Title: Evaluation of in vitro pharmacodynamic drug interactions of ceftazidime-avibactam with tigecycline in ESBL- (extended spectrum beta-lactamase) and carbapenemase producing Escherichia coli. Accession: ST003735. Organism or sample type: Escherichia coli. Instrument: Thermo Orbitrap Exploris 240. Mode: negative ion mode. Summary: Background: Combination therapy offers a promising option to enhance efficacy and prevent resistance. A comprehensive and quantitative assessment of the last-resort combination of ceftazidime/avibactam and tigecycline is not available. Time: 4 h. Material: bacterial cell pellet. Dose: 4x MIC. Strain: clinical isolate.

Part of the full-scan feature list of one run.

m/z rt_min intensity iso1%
73.0296 2.55 1.1e6 -
156.9911 2.56 3.4e5 -
106.0412 2.58 1.7e6 -
264.0298 2.58 1.3e6 7
132.8681 2.59 5.5e5 -
171.8321 2.59 1.4e5 -
136.8634 2.60 1.5e5 -
167.8369 2.61 4.7e5 -
170.8335 2.61 1.8e5 -
172.8302 2.61 8.8e4 -
106.0411 2.62 1.8e6 -
94.9951 2.62 1.9e5 -
73.0296 2.63 1.1e6 -
109.0409 2.63 6.8e5 -
135.0314 2.63 6.4e5 -
107.0365 2.63 4.2e5 -
91.0303 2.63 4.0e5 -
145.0522 2.63 3.7e5 -
107.0446 2.63 3.5e5 -
124.0518 2.63 3.2e5 -
132.0569 2.63 3.2e5 -
130.0412 2.63 2.4e5 -
157.0522 2.63 2.2e5 -
120.0569 2.63 2.1e5 -
171.0679 2.63 2.0e5 -
131.0365 2.63 2.0e5 -
118.0412 2.63 1.9e5 -
163.0628 2.63 1.9e5 -
159.0679 2.63 1.8e5 -
133.0522 2.63 1.7e5 -
186.0788 2.63 1.7e5 -
105.0460 2.63 1.5e5 -
148.0519 2.63 1.4e5 -
82.0299 2.63 1.3e5 -
123.0566 2.63 1.3e5 -
65.9986 2.63 1.3e5 -
147.0678 2.63 1.2e5 -
134.0726 2.63 1.2e5 -
136.0518 2.63 1.2e5 -
121.0521 2.63 1.1e5 -
134.0362 2.63 1.1e5 -
122.0362 2.63 1.0e5 -
110.0361 2.63 9.9e4 -
138.0675 2.63 9.7e4 -
144.0569 2.63 9.6e4 -
150.0675 2.63 8.9e4 -
198.0788 2.63 8.9e4 -
172.0631 2.63 8.7e4 -
173.0836 2.63 8.6e4 -
107.0252 2.63 8.3e4 -
95.0252 2.63 8.1e4 -
96.0568 2.63 8.0e4 -
104.0255 2.63 7.8e4 -
203.9397 2.64 8.2e4 -
263.1403 2.65 2.4e5 16
202.1087 2.66 8.0e4 -
141.0171 2.70 1.2e6 -
136.8634 2.70 1.7e5 -
403.1841 2.73 1.1e6 17
261.1280 2.73 1.9e5 -
377.1686 2.73 1.1e5 -
378.1622 2.74 2.3e5 -
340.1883 2.75 2.0e6 17
132.8681 2.75 5.7e5 -
145.0522 2.75 1.3e5 -
303.0837 2.76 1.0e5 18
121.0297 2.77 8.3e5 6
473.2258 2.77 1.3e5 21
379.1015 2.78 3.4e5 -
220.0090 2.78 2.5e5 -
136.8634 2.78 1.7e5 -
192.9900 2.78 8.7e4 -
61.0182 2.79 2.2e6 -
293.0519 2.79 4.2e5 12
282.0395 2.79 1.1e5 -
83.0252 2.80 1.5e6 3
65.0146 2.80 9.0e5 4
109.0409 2.80 5.9e5 -
107.0365 2.80 5.0e5 -
91.0303 2.80 4.7e5 -
145.0522 2.80 3.8e5 -
124.0518 2.80 3.5e5 -
68.0143 2.80 3.1e5 -
132.0569 2.80 2.9e5 -
130.0413 2.80 2.6e5 -
118.0412 2.80 2.4e5 -
92.0255 2.80 2.3e5 -
133.0522 2.80 2.3e5 -
157.0522 2.80 2.2e5 -
131.0365 2.80 2.1e5 -
120.0569 2.80 2.1e5 -
65.9986 2.80 2.0e5 -
309.0259 2.80 1.9e5 12
159.0679 2.80 1.9e5 -
171.0679 2.80 1.8e5 -
186.0787 2.80 1.8e5 -
163.0628 2.80 1.7e5 -
105.0460 2.80 1.5e5 -
82.0299 2.80 1.4e5 -
148.0519 2.80 1.4e5 -
123.0566 2.80 1.4e5 -
299.1152 2.80 1.3e5 19
217.0345 2.80 1.3e5 -
121.0521 2.80 1.3e5 -
147.0679 2.80 1.2e5 -
134.0362 2.80 1.2e5 -
97.0409 2.80 1.2e5 -
136.0518 2.80 1.1e5 -
110.0362 2.80 1.1e5 -
122.0361 2.80 1.1e5 -
134.0726 2.80 1.0e5 -
172.0631 2.80 9.4e4 -
198.0788 2.80 9.4e4 -
136.0284 2.80 9.3e4 -
96.0568 2.80 9.2e4 -
213.0896 2.80 9.2e4 -
150.0675 2.80 9.1e4 -
205.0733 2.80 8.2e4 -
67.0302 2.80 8.1e4 -
144.0569 2.80 7.9e4 -
132.8680 2.82 6.8e5 -
115.0038 2.82 1.9e5 -
362.1114 2.82 8.3e4 -
171.0081 2.82 8.1e4 -
314.2088 2.85 4.6e5 17
132.0569 2.85 2.1e5 -
145.0522 2.85 1.9e5 -
107.0446 2.85 1.6e5 -
159.0679 2.85 1.1e5 -
350.1858 2.85 8.7e4 -
377.2049 2.86 1.8e5 22
61.0182 2.88 2.1e6 -
167.8368 2.89 1.4e5 -
110.9759 2.90 7.4e5 -
101.0245 2.90 1.3e5 -
167.8368 2.92 1.8e5 -
105.0380 2.92 1.6e5 -
136.8634 2.92 1.5e5 -
318.1495 2.92 7.9e4 -
106.0411 2.93 1.6e6 -
65.0146 2.93 4.8e5 -
141.0171 2.94 1.3e6 -
146.9661 2.94 7.6e5 -
171.0679 2.95 1.9e5 -
186.0787 2.95 1.3e5 -
157.0523 2.95 1.1e5 -
213.0896 2.95 8.8e4 -
159.0679 2.95 8.5e4 -
198.0788 2.95 8.4e4 -
107.0445 2.96 8.7e4 -
163.0627 2.96 8.4e4 -
172.0981 2.98 2.0e5 10
180.9238 2.99 1.5e5 -
170.8334 3.01 2.3e5 -
168.8364 3.01 1.5e5 -
172.8302 3.02 1.1e5 -
155.0019 3.03 4.9e5 -
311.1592 3.03 8.2e4 -
149.0280 3.04 2.0e5 11
146.9661 3.05 8.4e5 -
167.8369 3.06 2.4e5 -
141.0171 3.08 1.2e6 -
171.8320 3.10 9.0e4 -
159.0679 3.12 1.1e5 -
198.0788 3.12 8.7e4 -
65.0146 3.13 4.9e5 -
146.9661 3.14 1.9e6 -
83.0252 3.14 6.4e5 -
161.9139 3.14 1.3e5 -
209.9493 3.15 1.4e6 11
243.8995 3.15 4.6e5 -
221.8749 3.15 1.9e5 -
217.8784 3.15 1.5e5 -
197.8524 3.15 1.5e5 -
196.8531 3.15 1.1e5 -
131.0365 3.15 8.7e4 -
244.8974 3.16 8.6e5 -
356.1722 3.16 3.5e5 -
245.8949 3.16 1.8e5 -
195.8555 3.16 1.4e5 -
198.9045 3.16 9.8e4 -
223.8728 3.17 1.1e5 -
162.9401 3.17 9.3e4 -
73.0296 3.19 9.5e5 -
330.2039 3.19 2.0e5 18
194.8559 3.19 1.6e5 -
61.0182 3.20 2.0e6 -
83.0252 3.21 5.4e5 -
157.0523 3.22 1.4e5 -
186.0789 3.22 1.4e5 -
136.8634 3.24 1.2e5 -
129.0559 3.25 3.5e5 6
109.0409 3.26 4.1e5 -
107.0365 3.26 2.2e5 -
124.0519 3.26 2.2e5 -
145.0523 3.26 2.2e5 -
132.0570 3.26 2.0e5 -
107.0446 3.26 1.8e5 -
340.2248 3.26 1.7e5 21
120.0569 3.26 1.6e5 -
163.0629 3.26 1.2e5 -
203.9398 3.26 1.1e5 -
131.0366 3.26 1.1e5 -
123.0566 3.26 9.0e4 -
148.0519 3.26 8.0e4 -
194.9741 3.26 7.8e4 -
171.8321 3.27 1.2e5 -
169.8340 3.28 3.1e5 -
61.0182 3.29 2.0e6 -
73.0296 3.30 9.5e5 -
83.0252 3.30 8.0e5 -
65.0146 3.30 6.1e5 -
145.0522 3.30 1.8e5 -
132.0569 3.30 1.7e5 -
107.0446 3.30 1.6e5 -
130.0413 3.30 1.4e5 -
118.0413 3.30 1.2e5 -
82.0300 3.30 1.0e5 -
131.0366 3.30 8.5e4 -
65.9986 3.30 8.0e4 -
167.8370 3.31 3.4e5 -
171.8322 3.31 1.1e5 -
61.0182 3.32 2.0e6 -
132.8681 3.32 5.2e5 -
131.0352 3.33 1.9e5 -
99.0089 3.34 4.5e5 4
171.0680 3.34 2.0e5 -
186.0789 3.34 1.5e5 -
198.0788 3.34 1.1e5 -
172.0632 3.34 1.0e5 -
213.0897 3.34 8.8e4 -
61.0182 3.36 2.0e6 -
151.0263 3.36 8.4e4 -
136.8635 3.37 1.4e5 -
73.0296 3.39 1.0e6 -
107.0365 3.39 1.9e5 -
132.0569 3.39 1.3e5 -
120.0569 3.39 1.1e5 -
159.0680 3.39 8.0e4 -
145.0522 3.40 1.7e5 -
232.9250 3.40 1.2e5 -
130.0413 3.40 1.1e5 -
133.0522 3.40 8.2e4 -
293.1511 3.41 2.2e5 18
172.9582 3.41 1.6e5 -
61.0182 3.42 2.0e6 -
106.0412 3.42 5.1e5 -
208.9349 3.42 1.3e5 -
275.1041 3.43 3.1e5 16
247.1124 3.47 1.6e5 -
73.0296 3.49 1.1e6 -
146.9662 3.51 6.7e5 -
141.0172 3.53 1.2e6 -
61.0182 3.54 2.1e6 -
116.9287 3.55 2.4e5 -
136.8635 3.55 1.2e5 -
61.0182 3.59 2.0e6 -
73.0296 3.59 1.1e6 -
65.9986 3.61 8.3e4 -
141.0172 3.62 1.2e6 -
107.0365 3.62 2.1e5 -
145.0522 3.62 1.5e5 -
132.8681 3.64 4.9e5 -
136.8634 3.64 1.2e5 -
159.0679 3.65 1.0e5 -
73.0296 3.66 1.2e6 -
236.0040 3.66 2.6e5 -
109.0409 3.67 5.0e5 -
107.0365 3.67 3.5e5 -
145.0522 3.67 3.0e5 -
107.0446 3.67 2.8e5 -
132.0569 3.67 2.5e5 -
157.0522 3.67 2.2e5 -
159.0679 3.67 1.8e5 -
130.0413 3.67 1.8e5 -
163.0628 3.67 1.7e5 -
120.0569 3.67 1.6e5 -
118.0413 3.67 1.6e5 -
133.0522 3.67 1.5e5 -
65.9986 3.67 1.3e5 -
148.0519 3.67 1.3e5 -
147.0680 3.67 1.2e5 -
131.0365 3.67 1.2e5 -
213.0897 3.67 1.1e5 -
172.0632 3.67 1.1e5 -
105.0460 3.67 1.0e5 -
134.0362 3.67 1.0e5 -
225.0897 3.67 1.0e5 -
173.0836 3.67 1.0e5 -
121.0522 3.67 1.0e5 -
150.0675 3.67 9.1e4 -
169.0621 3.67 8.8e4 -
96.0568 3.67 8.6e4 -
183.0679 3.67 8.4e4 -
136.0518 3.67 7.9e4 -
171.0679 3.69 2.5e5 9
186.0788 3.69 1.8e5 -
198.0788 3.69 1.1e5 -
210.0788 3.69 9.3e4 -
151.0309 3.69 7.9e4 -
61.0182 3.70 2.1e6 -
151.0223 3.71 8.3e4 -
61.0182 3.74 2.1e6 -
248.9248 3.74 1.2e5 -
393.1537 3.74 9.6e4 -
61.0182 3.75 2.1e6 -
304.1154 3.75 3.6e5 11
151.0287 3.75 1.9e5 -
179.0352 3.76 1.2e5 15
151.0303 3.76 1.1e5 -
250.9516 3.77 2.5e5 -
108.0205 3.78 2.2e5 -
61.0182 3.79 2.2e6 -
73.0296 3.79 1.2e6 -
341.0160 3.79 2.3e5 12
152.0234 3.79 1.9e5 8
250.9227 3.79 7.8e4 -
155.0020 3.80 5.1e5 -
214.0221 3.80 4.5e5 -
61.0183 3.81 2.0e6 -
141.0171 3.81 1.2e6 -
325.0419 3.81 6.4e5 10
163.0628 3.83 1.6e5 -
83.0252 3.84 9.2e5 3
137.1047 3.84 2.2e5 -
65.0146 3.85 7.9e5 -
215.1403 3.85 2.2e5 11
61.0182 3.86 2.1e6 -
134.8949 3.86 1.8e5 -
348.1605 3.88 2.6e5 -
65.0146 3.89 9.3e5 4
109.0409 3.89 6.5e5 -
91.0303 3.89 4.8e5 4
107.0365 3.89 4.8e5 -
145.0522 3.89 4.0e5 -
107.0445 3.89 3.8e5 -
132.0569 3.89 3.7e5 9
124.0518 3.89 3.3e5 -
68.0143 3.89 2.8e5 -
130.0412 3.89 2.4e5 -
171.0679 3.89 2.4e5 9
118.0412 3.89 2.3e5 -
120.0569 3.89 2.2e5 -
92.0255 3.89 2.0e5 -
157.0522 3.89 2.0e5 -
131.0365 3.89 1.8e5 -
159.0679 3.89 1.8e5 -
133.0522 3.89 1.8e5 -
82.0299 3.89 1.7e5 -
121.0521 3.89 1.6e5 -
148.0519 3.89 1.6e5 -
105.0460 3.89 1.6e5 -
65.9986 3.89 1.4e5 -
136.0518 3.89 1.3e5 -
123.0566 3.89 1.2e5 -
147.0680 3.89 1.2e5 -
122.0361 3.89 1.2e5 -
150.0675 3.89 1.2e5 -
134.0362 3.89 1.1e5 -
110.0361 3.89 1.1e5 -
97.0408 3.89 1.0e5 -
138.0675 3.89 9.9e4 -
144.0570 3.89 9.8e4 -
173.0836 3.89 9.6e4 -
134.0726 3.89 9.4e4 18
67.0302 3.89 9.0e4 -
116.0256 3.89 8.6e4 -
66.0099 3.89 8.6e4 -
96.0568 3.89 8.4e4 -
132.8681 3.91 3.6e5 -
136.8634 3.91 1.1e5 -
137.1047 3.93 2.7e5 -
61.0182 3.97 2.1e6 -
106.0412 3.97 6.8e5 -
137.1047 3.97 3.3e5 -
65.0146 3.98 6.4e5 -
107.0365 3.98 2.5e5 -
145.0522 3.98 1.7e5 -
132.0570 3.98 1.6e5 -
117.0559 3.98 1.0e5 -
155.0020 4.00 5.0e5 -
61.0182 4.02 2.0e6 -
141.0171 4.03 1.2e6 -
326.2090 4.03 2.2e5 -
179.0384 4.03 1.4e5 -
106.0412 4.04 1.1e6 -
146.9662 4.06 6.9e5 -
87.0089 4.06 5.6e5 -
106.0412 4.07 2.0e6 -
171.0679 4.07 1.5e5 -
157.0522 4.07 1.3e5 -
186.0788 4.07 1.1e5 -
145.0522 4.07 1.1e5 -
159.0680 4.07 9.6e4 -
316.1881 4.09 3.2e5 19
227.1040 4.09 3.0e5 -
134.8948 4.09 2.0e5 -
198.0788 4.09 9.1e4 -
236.9531 4.09 8.5e4 -
141.0171 4.10 1.2e6 -
